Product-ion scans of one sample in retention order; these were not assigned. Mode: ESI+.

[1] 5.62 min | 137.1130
ProductMz	Height
107.0692	76
120.0822	52
121.0372	100
121.0862	85
121.1138	31
134.9255	65

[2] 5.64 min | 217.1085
ProductMz	Height
101.0306	9
147.0352	18
177.0059	11
197.1496	14
215.0952	18
217.1051	100

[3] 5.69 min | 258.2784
ProductMz	Height
79.0791	2
97.1009	8
105.0751	6
117.0894	7
127.0950	7
133.0480	6
134.9948	7
159.1403	6
177.1437	5
193.9909	2
213.0213	7
215.0535	6
240.2363	4
240.2702	7
243.0452	7
255.0860	6
256.2666	5
258.2796	100

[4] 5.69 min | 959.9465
ProductMz	Height
262.9554	38
299.1940	45
349.0150	24
359.0351	31
537.8934	5
597.1010	31
641.1708	28
648.9141	35
690.0468	15
698.9836	35
701.9965	22
705.0739	24
711.1800	16
715.3256	20
751.7102	43
766.8617	23
777.2908	5
785.3847	36
808.8705	26
810.0426	22
810.5978	59
831.7838	23
834.3629	23
862.8560	23
863.2477	35
869.9850	25
872.9107	23
883.1183	33
901.1707	18
911.0551	14
914.5605	37
923.0299	9
933.6837	13
946.0017	22
956.6699	47
959.9492	100

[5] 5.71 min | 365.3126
ProductMz	Height
153.0047	22
156.1595	24
165.0847	29
207.1402	37
238.8935	31
268.8096	4
302.9513	28
322.9778	21
323.1138	19
323.9693	32
326.1472	21
360.9650	14
363.1920	19
365.3130	100

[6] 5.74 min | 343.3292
ProductMz	Height
195.9808	47
248.7406	21
256.2223	32
282.2815	90
283.2842	28
288.3579	9
301.1873	27
302.9790	25
326.2963	32
327.3235	41
343.3339	100

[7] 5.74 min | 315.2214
ProductMz	Height
107.1333	3
118.0844	18
135.0088	18
197.0717	20
221.0545	20
222.0053	16
224.9745	15
231.9012	22
239.1058	19
242.1032	31
247.0173	17
248.8913	18
249.9190	13
266.9725	12
276.0292	12
281.2747	37
295.2419	22
296.2891	19
296.3141	24
297.2937	18
298.3034	16
313.2101	14
315.2256	100

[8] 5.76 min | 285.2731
ProductMz	Height
103.0712	39
173.1429	100
183.9622	96
202.1888	57
205.0630	89
224.2106	96
234.9873	63
245.9608	11
263.0261	78
268.2514	56
283.2670	63

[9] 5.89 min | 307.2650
ProductMz	Height
114.0366	18
156.0773	28
158.8643	23
165.0155	21
167.1391	24
169.9423	29
212.9777	24
218.9231	13
224.0529	24
249.0527	31
259.8696	33
305.1546	24
305.3058	100
307.2649	28

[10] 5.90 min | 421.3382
ProductMz	Height
86.0635	16
95.9493	6
120.0867	1
165.0872	10
204.9376	12
205.8617	10
217.0633	17
249.9818	16
250.0825	3
276.2275	5
288.9325	14
297.2970	11
318.2738	13
320.2901	11
332.0570	8
334.8480	10
339.1919	10
341.2034	8
358.8844	14
363.3318	10
382.2466	9
417.7127	7
419.1375	9
419.2435	8
421.3396	100

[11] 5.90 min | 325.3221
ProductMz	Height
90.0429	15
111.0912	20
113.0696	23
132.9356	31
141.1065	17
145.0800	17
146.9992	20
181.1687	14
187.1696	30
227.1977	16
232.9937	31
244.9914	11
247.1329	19
278.9497	22
281.2946	43
282.2935	17
285.2852	36
286.0273	15
286.2831	26
287.8443	7
289.2134	12
323.1457	18
325.3186	100

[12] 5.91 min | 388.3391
ProductMz	Height
107.9671	50
149.0184	13
252.0186	31
269.2469	75
301.2078	27
307.2546	36
314.2004	27
328.1087	24
329.9534	40
368.2570	25
386.3000	35
388.3422	100

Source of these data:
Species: Homo sapiens
Acquired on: maXis
Sample: extract: ethanol-water (1:1); material: skin swab; method: electrospray ionization (positive), C18 reverse phase, maXis Impact; clinical group: healthy
Project: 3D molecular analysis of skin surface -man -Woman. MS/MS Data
